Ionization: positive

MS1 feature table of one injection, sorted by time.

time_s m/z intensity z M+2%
814 615.401 5.0e1 - -
814 284.907 3.1e1 - -
814 383.250 2.5e1 - -
815 607.256 5.4e1 - -
815 600.418 3.6e1 - -
815 336.323 3.3e1 - -
815 144.986 2.6e1 - -
815 607.247 5.4e1 1 -
815 524.368 4.6e1 - -
815 616.408 4.1e1 - -
815 615.403 4.0e1 - -
815 640.273 3.1e1 - -
815 673.279 2.6e1 - -
816 633.417 6.7e1 1 -
816 186.979 5.3e1 - -
816 297.079 2.4e1 - -
816 512.410 2.3e1 - -
817 108.514 2.3e1 - -
817 137.966 2.3e1 - -
819 263.232 2.8e1 - -
820 429.313 2.4e1 - -
820 139.987 6.8e1 - -
820 244.880 2.8e1 - -
821 245.878 6.3e1 - -
821 140.994 6.0e1 - -
821 238.195 2.4e1 - -
821 156.990 2.3e1 - -
822 223.987 3.5e1 - -
822 284.908 3.3e1 - -
822 142.991 3.2e1 - -
822 662.433 2.8e1 - -
822 263.238 2.8e1 - -
823 297.080 2.5e1 - -
823 328.266 2.4e1 - -
823 336.315 2.3e1 - -
824 640.283 3.6e1 - -
824 112.516 3.7e1 - -
824 144.981 3.3e1 - -
824 183.962 2.5e1 - -
824 114.073 2.3e1 - -
